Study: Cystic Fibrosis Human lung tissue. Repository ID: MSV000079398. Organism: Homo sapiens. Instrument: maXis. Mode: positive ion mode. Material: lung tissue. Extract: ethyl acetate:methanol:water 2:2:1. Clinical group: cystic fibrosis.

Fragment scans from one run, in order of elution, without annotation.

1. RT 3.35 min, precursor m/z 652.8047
mz	norm. int.
652.8046	1.00
129.1017	0.40
226.1171	0.17
415.1729	0.12
544.1998	0.11
344.1273	0.10
244.1282	0.10
213.0880	0.09
258.1429	0.07
147.1134	0.07
209.0936	0.06
389.2385	0.06
201.0875	0.06
650.3440	0.06
332.1205	0.05
319.1420	0.05
516.2032	0.05
585.2502	0.05
294.1477	0.05
452.2133	0.04
295.1420	0.04
397.1534	0.04

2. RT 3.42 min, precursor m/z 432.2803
mz	norm. int.
415.2528	1.00
432.2788	0.24
133.0869	0.22
177.1119	0.18
416.2561	0.17
221.1388	0.09
366.1905	0.08
366.6898	0.06
327.1967	0.05
178.1127	0.05
397.2477	0.05
229.1161	0.05
417.2549	0.04
185.0876	0.04
129.0993	0.04
283.1718	0.04
371.2258	0.03

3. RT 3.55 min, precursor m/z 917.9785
mz	norm. int.
909.9658	1.00
431.1794	0.89
342.1275	0.76
694.8875	0.69
360.1403	0.60
910.4703	0.57
215.1386	0.54
741.3923	0.50
909.4860	0.49
695.3973	0.42
240.1322	0.40
312.1838	0.34

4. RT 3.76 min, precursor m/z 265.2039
mz	norm. int.
265.2035	1.00
244.1801	0.45
198.1553	0.15
235.1738	0.14
207.1606	0.07
206.1711	0.05
256.1972	0.04
214.1692	0.02
245.1831	0.02
147.1153	0.02
100.0766	0.02
112.1117	0.02
236.1792	0.02
213.1624	0.02
126.0908	0.02
215.1776	0.02
143.0865	0.01
161.1318	0.01
157.1030	0.01
205.1629	0.01
140.1038	0.01
107.0862	0.01

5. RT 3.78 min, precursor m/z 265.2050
mz	norm. int.
265.2051	1.00
244.1806	0.55
235.1746	0.17
198.1564	0.16
207.1617	0.07
206.1716	0.05
256.1981	0.03
245.1827	0.03
112.1124	0.02
215.1756	0.02
214.1705	0.02
205.1620	0.02
100.0768	0.02
107.0864	0.01
119.0870	0.01
105.0708	0.01
133.1007	0.01
199.1549	0.01
161.1317	0.01

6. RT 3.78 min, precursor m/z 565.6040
mz	norm. int.
565.6032	1.00
129.1024	0.25
226.1194	0.11
240.1341	0.09
262.1388	0.07
213.0858	0.07
547.3331	0.06
244.1269	0.06
215.1397	0.05
344.1231	0.05
332.1285	0.04
185.0915	0.04
409.2035	0.04
415.1650	0.04
405.2141	0.03
544.2056	0.03
102.0537	0.03
548.3364	0.03
209.0924	0.03
559.9285	0.03
373.1740	0.03
410.2167	0.03

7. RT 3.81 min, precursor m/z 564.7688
mz	norm. int.
129.1021	1.00
226.1166	0.91
262.1412	0.85
217.0824	0.80
213.0883	0.72
215.1388	0.68
240.1306	0.65
520.2795	0.54
226.1544	0.51
245.0761	0.51
409.2076	0.48
555.7634	0.47
537.3049	0.46
185.0897	0.40
369.1778	0.39
244.1273	0.38
209.0917	0.37
564.7702	0.36
147.1121	0.32
130.0892	0.32
344.1256	0.31
555.2603	0.28

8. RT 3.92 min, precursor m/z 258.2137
mz	norm. int.
258.2135	1.00
100.1133	0.08
159.1124	0.04

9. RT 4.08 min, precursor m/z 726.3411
mz	norm. int.
726.3409	1.00
129.1020	0.31
240.1323	0.13
244.1285	0.09
544.2040	0.08
294.1816	0.07
226.1196	0.06
723.8448	0.04
227.1130	0.04
447.1515	0.04
723.3464	0.04
344.1281	0.04
241.1364	0.04
415.1640	0.03
355.1570	0.03
209.0922	0.03
213.0845	0.03
215.1428	0.03
445.2089	0.03
237.1271	0.03
423.2326	0.03
265.1141	0.03

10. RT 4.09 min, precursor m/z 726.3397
mz	norm. int.
726.3389	1.00
129.1026	0.37
240.1325	0.12
544.2085	0.11
226.1183	0.11
244.1282	0.11
294.1788	0.09
415.1621	0.04
295.1855	0.04
545.2086	0.04
213.0892	0.04
344.1270	0.04
241.1372	0.03
258.1428	0.03
536.3038	0.03
405.2039	0.03
130.1063	0.03
411.1835	0.03
723.3356	0.02
184.1073	0.02
227.0644	0.02
387.1664	0.02

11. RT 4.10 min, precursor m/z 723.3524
mz	norm. int.
129.1030	1.00
240.1370	0.66
226.1220	0.60
544.2068	0.45
294.1819	0.43
657.2958	0.29
277.1521	0.29
241.1358	0.26
423.2315	0.26
665.3589	0.25
244.1293	0.25
629.2950	0.23
102.0551	0.22
344.1254	0.22
245.1363	0.21
258.1469	0.20
723.3556	0.20
405.2094	0.20
542.2394	0.20
328.1578	0.20
267.1345	0.19
516.2214	0.19

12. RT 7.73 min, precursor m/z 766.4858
mz	norm. int.
518.3195	1.00
459.2432	0.69
519.3221	0.33
104.1068	0.17
460.2533	0.16
184.0722	0.10
762.9802	0.08
313.2737	0.06
515.8102	0.06
520.3343	0.06
763.4674	0.05

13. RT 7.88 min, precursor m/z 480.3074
mz	norm. int.
339.2875	1.00
480.3029	0.81
104.1080	0.57
184.0726	0.55
340.2900	0.30
462.3039	0.29
308.2931	0.27
419.2502	0.14
135.1130	0.14
166.0683	0.12
121.1016	0.12
124.9999	0.11
463.2991	0.10

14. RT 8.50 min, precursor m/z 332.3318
mz	norm. int.
332.3320	1.00
240.2697	0.13

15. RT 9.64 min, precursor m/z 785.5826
mz	norm. int.
184.0735	1.00
782.5686	0.43
783.5679	0.32
781.5528	0.28
185.0794	0.13
125.0004	0.07
785.5858	0.05
722.4795	0.04
599.4690	0.04
146.9830	0.04
576.5121	0.03
598.4800	0.03

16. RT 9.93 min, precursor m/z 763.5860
mz	norm. int.
184.0724	1.00
759.5675	0.41
760.5722	0.32
185.0767	0.17
761.5825	0.12
124.9992	0.04
186.0796	0.03
146.9834	0.03
104.1068	0.02
187.0804	0.02
758.5662	0.02

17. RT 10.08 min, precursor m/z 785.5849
mz	norm. int.
184.0732	1.00
785.5822	0.13
783.5693	0.12
782.5650	0.12
185.0762	0.08
781.5486	0.08
146.9818	0.06
125.0013	0.04

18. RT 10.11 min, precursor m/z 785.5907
mz	norm. int.
184.0748	1.00
782.5684	0.19
783.5736	0.17
785.5916	0.09
185.0759	0.08
146.9838	0.07
781.5557	0.05
125.0015	0.03
576.5030	0.02

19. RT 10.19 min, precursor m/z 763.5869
mz	norm. int.
184.0739	1.00
760.5759	0.18
185.0782	0.18
759.5701	0.17
186.0772	0.06
761.5787	0.04
125.0002	0.04
98.9907	0.02

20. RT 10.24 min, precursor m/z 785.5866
mz	norm. int.
184.0729	1.00
782.5670	0.21
783.5691	0.17
785.5872	0.16
185.0753	0.07
781.5563	0.07
124.9993	0.07
146.9812	0.05
186.0791	0.02

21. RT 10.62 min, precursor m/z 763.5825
mz	norm. int.
184.0736	1.00
759.5696	0.19
760.5750	0.15
185.0755	0.11
761.5806	0.04
186.0784	0.03
125.0001	0.03
627.5366	0.02

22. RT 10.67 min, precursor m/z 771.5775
mz	norm. int.
184.0732	1.00
185.0758	0.15
627.5351	0.12
767.5696	0.12
769.5696	0.11
768.5755	0.11
628.5345	0.11
146.9824	0.09
629.5338	0.08
341.3068	0.08
95.0884	0.08
133.1014	0.05
758.5679	0.05
342.3092	0.04
754.5482	0.04
203.1812	0.03
759.5689	0.03
755.5441	0.03
186.0783	0.03
330.2786	0.03

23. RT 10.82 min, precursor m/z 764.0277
mz	norm. int.
184.0738	1.00
760.5759	0.20
185.0765	0.16
761.5784	0.08
186.0777	0.05
627.5299	0.04
577.5217	0.04
759.5751	0.03
526.3287	0.03

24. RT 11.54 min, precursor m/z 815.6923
mz	norm. int.
184.0738	1.00
813.6799	0.18
811.6061	0.17
812.6115	0.11
813.6153	0.10
185.0746	0.10
186.0809	0.06
815.6809	0.05
124.9984	0.05
146.9827	0.04

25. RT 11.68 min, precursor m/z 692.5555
mz	norm. int.
184.0721	1.00
692.5580	0.29

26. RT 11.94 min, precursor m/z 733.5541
mz	norm. int.
184.0729	1.00
185.0753	0.14
731.5997	0.12
733.5545	0.10
125.0011	0.07
730.5273	0.06
729.5320	0.06

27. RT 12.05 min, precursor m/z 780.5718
mz	norm. int.
184.0734	1.00
778.5363	0.21
125.0003	0.10
185.0755	0.06
638.5560	0.04
387.2932	0.03

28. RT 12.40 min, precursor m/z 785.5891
mz	norm. int.
184.0732	1.00
599.5044	0.42
600.5039	0.27
785.5972	0.17
339.2852	0.10
783.6172	0.10
781.5681	0.09
313.2734	0.09
185.0784	0.08
783.5649	0.07
185.1280	0.06
782.5529	0.05
337.2771	0.05
186.0829	0.05

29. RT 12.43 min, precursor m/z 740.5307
mz	norm. int.
184.0736	1.00
549.4877	0.70
550.4896	0.35
736.5703	0.21
185.0782	0.16
738.5861	0.11
737.5768	0.11
551.4974	0.10
738.5072	0.08
597.4901	0.07
195.0027	0.07
740.5408	0.06
239.2323	0.05
186.0769	0.05
237.2240	0.05
109.1031	0.04
313.2704	0.04
124.9998	0.04
219.2105	0.04

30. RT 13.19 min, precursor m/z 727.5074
mz	norm. int.
184.0728	1.00
727.5059	0.07
185.0822	0.06
537.4787	0.05
146.9789	0.05
125.0012	0.04

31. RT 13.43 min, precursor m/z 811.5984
mz	norm. int.
184.0718	1.00
811.5947	0.22
185.0737	0.08
627.5297	0.07
807.5692	0.06
808.5620	0.05
124.9976	0.05
809.5745	0.03

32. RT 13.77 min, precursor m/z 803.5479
mz	norm. int.
184.0733	1.00
185.0755	0.09
520.3299	0.03

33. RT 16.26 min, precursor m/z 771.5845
mz	norm. int.
184.0743	1.00
771.5771	0.17
768.5918	0.09
195.0056	0.07
767.5724	0.06
769.5945	0.06
185.0732	0.05

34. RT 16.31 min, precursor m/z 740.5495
mz	norm. int.
184.0733	1.00
601.5216	0.23
736.5721	0.17
185.0776	0.16
551.5020	0.10
602.5081	0.09
313.2695	0.09
542.4950	0.07
109.1006	0.05

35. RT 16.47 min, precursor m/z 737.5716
mz	norm. int.
184.0726	1.00
734.5611	0.36
735.5672	0.27
185.0761	0.14
733.5527	0.09
186.0787	0.03
124.9995	0.03

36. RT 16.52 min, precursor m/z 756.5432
mz	norm. int.
184.0715	1.00
756.5439	0.13
754.5284	0.09
146.9800	0.08
124.9991	0.05
185.0744	0.04

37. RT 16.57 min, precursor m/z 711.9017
mz	norm. int.
184.0722	1.00
708.5383	0.46
185.0746	0.36
709.5403	0.24
186.0772	0.18
707.5305	0.08
187.0845	0.04
124.9977	0.04

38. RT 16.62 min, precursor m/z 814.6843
mz	norm. int.
184.0728	1.00
810.5873	0.27
185.0763	0.17
812.6093	0.16
811.5948	0.11
125.0029	0.10
814.6881	0.07
628.5297	0.05
186.0775	0.05
341.2951	0.04

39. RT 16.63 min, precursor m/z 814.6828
mz	norm. int.
184.0729	1.00
810.5873	0.21
812.6038	0.16
811.5963	0.10
185.0762	0.08
186.0768	0.04
125.0020	0.04
760.5927	0.04

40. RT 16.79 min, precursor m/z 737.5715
mz	norm. int.
184.0726	1.00
734.5613	0.31
733.5517	0.18
185.0751	0.16
735.5633	0.15
124.9992	0.04
186.0764	0.04

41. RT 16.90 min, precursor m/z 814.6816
mz	norm. int.
184.0738	1.00
185.0738	0.11
812.6125	0.10
124.9970	0.09
811.6027	0.08
627.5310	0.07
814.6921	0.06
810.5786	0.05
628.5431	0.05
186.0788	0.05
629.5419	0.04

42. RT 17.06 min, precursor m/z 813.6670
mz	norm. int.
184.0734	1.00
627.5371	0.23
810.5927	0.20
809.5914	0.20
185.0772	0.19
811.5980	0.19
628.5333	0.16
124.9997	0.08
186.0790	0.06
146.9842	0.06
175.1436	0.05
341.3056	0.05
758.5603	0.04
629.5352	0.04
207.9956	0.04

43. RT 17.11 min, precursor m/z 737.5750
mz	norm. int.
184.0737	1.00
734.5667	0.43
733.5547	0.32
735.5702	0.22
185.0764	0.11
186.0781	0.05
124.9996	0.04

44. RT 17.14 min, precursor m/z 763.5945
mz	norm. int.
184.0751	1.00
760.5892	0.28
185.0770	0.16
761.5870	0.16
759.5750	0.15
186.0771	0.06
125.0007	0.03
